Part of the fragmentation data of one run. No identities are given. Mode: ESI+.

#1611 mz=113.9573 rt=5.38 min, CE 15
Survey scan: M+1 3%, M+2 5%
[
61.4636 (rel. 35)
63.7071 (rel. 45)
63.9888 (rel. 44)
100.2185 (rel. 29)
100.7914 (rel. 100)
103.2273 (rel. 52)
103.7691 (rel. 23)
]

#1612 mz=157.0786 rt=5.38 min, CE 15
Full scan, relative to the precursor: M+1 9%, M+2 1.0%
[
53.8716 (rel. 90)
150.9099 (rel. 100)
]

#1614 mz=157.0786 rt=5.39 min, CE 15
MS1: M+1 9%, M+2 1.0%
[
97.9609 (rel. 55)
133.0572 (rel. 100)
]

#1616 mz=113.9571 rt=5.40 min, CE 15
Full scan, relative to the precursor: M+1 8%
[
51.0459 (rel. 52)
54.0047 (rel. 36)
80.1133 (rel. 100)
93.9119 (rel. 88)
98.8880 (rel. 42)
110.8984 (rel. 38)
]

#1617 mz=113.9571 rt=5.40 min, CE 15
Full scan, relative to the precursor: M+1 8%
[
77.5433 (rel. 100)
]

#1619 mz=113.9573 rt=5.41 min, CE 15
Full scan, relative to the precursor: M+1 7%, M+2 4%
[
55.3233 (rel. 36)
65.9362 (rel. 47)
72.7273 (rel. 26)
83.5056 (rel. 54)
85.5833 (rel. 47)
90.1170 (rel. 100)
91.5183 (rel. 49)
92.3677 (rel. 58)
96.0591 (rel. 28)
103.3117 (rel. 49)
111.6357 (rel. 82)
111.6546 (rel. 26)
]

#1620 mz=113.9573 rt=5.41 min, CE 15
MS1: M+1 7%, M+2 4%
[
67.5081 (rel. 32)
100.8872 (rel. 100)
]

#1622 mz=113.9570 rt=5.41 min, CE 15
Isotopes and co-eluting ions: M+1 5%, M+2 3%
[
51.4958 (rel. 24)
55.6881 (rel. 100)
57.5384 (rel. 62)
65.9045 (rel. 28)
67.2733 (rel. 47)
72.9299 (rel. 21)
79.2222 (rel. 29)
85.2322 (rel. 44)
93.4802 (rel. 39)
93.7730 (rel. 34)
95.0050 (rel. 40)
96.3312 (rel. 37)
99.3654 (rel. 33)
111.1684 (rel. 22)
]

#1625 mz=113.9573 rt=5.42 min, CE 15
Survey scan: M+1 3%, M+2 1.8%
[
50.6173 (rel. 60)
52.3249 (rel. 38)
55.4258 (rel. 56)
56.9107 (rel. 38)
57.3987 (rel. 100)
64.6258 (rel. 90)
72.8386 (rel. 45)
78.4571 (rel. 68)
82.3269 (rel. 32)
96.6356 (rel. 43)
109.1482 (rel. 98)
]

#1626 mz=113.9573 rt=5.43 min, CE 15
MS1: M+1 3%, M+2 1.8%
[
62.3138 (rel. 99)
77.5749 (rel. 100)
]

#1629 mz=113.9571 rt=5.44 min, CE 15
[
53.0364 (rel. 41)
57.9819 (rel. 24)
97.1074 (rel. 100)
98.1200 (rel. 31)
106.0895 (rel. 75)
]

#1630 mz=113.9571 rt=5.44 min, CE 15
[
65.0504 (rel. 64)
97.0865 (rel. 92)
98.6664 (rel. 100)
106.1192 (rel. 50)
111.7450 (rel. 45)
]

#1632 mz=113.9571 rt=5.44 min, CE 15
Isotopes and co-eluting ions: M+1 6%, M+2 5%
[
64.0520 (rel. 14)
88.9536 (rel. 13)
89.9645 (rel. 100)
97.0166 (rel. 18)
107.9811 (rel. 13)
]

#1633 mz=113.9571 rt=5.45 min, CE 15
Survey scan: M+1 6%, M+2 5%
[
79.7674 (rel. 93)
79.8943 (rel. 100)
86.1219 (rel. 28)
91.7071 (rel. 52)
]

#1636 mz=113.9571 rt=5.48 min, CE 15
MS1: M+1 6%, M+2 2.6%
[
60.0461 (rel. 100)
77.1020 (rel. 35)
]

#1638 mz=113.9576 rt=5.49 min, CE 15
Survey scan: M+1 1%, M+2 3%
[
61.0555 (rel. 56)
62.8969 (rel. 100)
63.0809 (rel. 37)
88.0202 (rel. 81)
]

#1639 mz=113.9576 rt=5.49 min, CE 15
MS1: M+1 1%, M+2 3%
[
114.0833 (rel. 100)
]

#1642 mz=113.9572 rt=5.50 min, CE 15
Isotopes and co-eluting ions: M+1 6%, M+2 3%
[
59.6181 (rel. 17)
64.6132 (rel. 69)
71.3298 (rel. 20)
71.5543 (rel. 34)
81.3644 (rel. 70)
82.0204 (rel. 18)
83.5465 (rel. 21)
85.5838 (rel. 18)
86.4413 (rel. 100)
87.1829 (rel. 54)
88.5943 (rel. 25)
106.5271 (rel. 14)
]

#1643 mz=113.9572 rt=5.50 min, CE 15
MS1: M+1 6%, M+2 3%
[
71.6735 (rel. 100)
]

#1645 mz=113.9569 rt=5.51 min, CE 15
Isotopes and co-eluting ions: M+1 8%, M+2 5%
[
63.0926 (rel. 81)
65.0006 (rel. 94)
68.0147 (rel. 100)
96.0454 (rel. 68)
]

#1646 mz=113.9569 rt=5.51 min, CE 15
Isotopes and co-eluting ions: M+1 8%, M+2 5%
[
89.9278 (rel. 100)
]

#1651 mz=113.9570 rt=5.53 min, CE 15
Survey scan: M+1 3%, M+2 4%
[
54.6775 (rel. 27)
67.0613 (rel. 53)
68.4677 (rel. 34)
68.8939 (rel. 31)
87.4684 (rel. 52)
100.9812 (rel. 84)
101.3947 (rel. 94)
101.4309 (rel. 63)
102.3277 (rel. 79)
112.3642 (rel. 100)
]

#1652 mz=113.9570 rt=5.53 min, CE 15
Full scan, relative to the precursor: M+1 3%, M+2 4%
[
114.0870 (rel. 100)
]

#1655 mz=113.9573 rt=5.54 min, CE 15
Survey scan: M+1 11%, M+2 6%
[
52.9641 (rel. 52)
77.1087 (rel. 26)
82.8935 (rel. 30)
87.8900 (rel. 100)
]

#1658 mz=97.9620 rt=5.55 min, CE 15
[
89.4852 (rel. 100)
]

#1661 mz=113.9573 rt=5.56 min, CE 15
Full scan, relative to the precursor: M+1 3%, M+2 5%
[
50.2030 (rel. 61)
52.3018 (rel. 39)
52.7758 (rel. 92)
53.4471 (rel. 100)
55.8733 (rel. 45)
60.9844 (rel. 31)
69.3949 (rel. 37)
77.5536 (rel. 84)
91.7111 (rel. 39)
95.7244 (rel. 74)
100.6224 (rel. 29)
102.2304 (rel. 64)
106.1457 (rel. 31)
]

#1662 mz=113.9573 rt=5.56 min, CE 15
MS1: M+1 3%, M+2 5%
[
51.4794 (rel. 70)
53.2355 (rel. 74)
65.7539 (rel. 100)
78.1397 (rel. 44)
110.9782 (rel. 63)
]

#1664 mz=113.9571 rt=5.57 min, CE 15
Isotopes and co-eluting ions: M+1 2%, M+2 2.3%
[
54.9711 (rel. 39)
55.2742 (rel. 37)
57.1326 (rel. 28)
62.8775 (rel. 78)
63.7747 (rel. 79)
66.6071 (rel. 60)
68.5515 (rel. 100)
71.7180 (rel. 51)
73.6405 (rel. 60)
77.6489 (rel. 67)
83.4382 (rel. 30)
91.6569 (rel. 87)
102.8678 (rel. 60)
108.8306 (rel. 51)
]

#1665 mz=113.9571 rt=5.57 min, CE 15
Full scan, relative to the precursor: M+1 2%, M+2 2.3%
[
53.8940 (rel. 100)
58.9920 (rel. 25)
106.7232 (rel. 18)
]

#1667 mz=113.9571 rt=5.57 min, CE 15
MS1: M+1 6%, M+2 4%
[
71.9452 (rel. 30)
97.0620 (rel. 22)
107.8995 (rel. 100)
111.0564 (rel. 37)
]

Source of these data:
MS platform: Waters SYNAPT G2-S
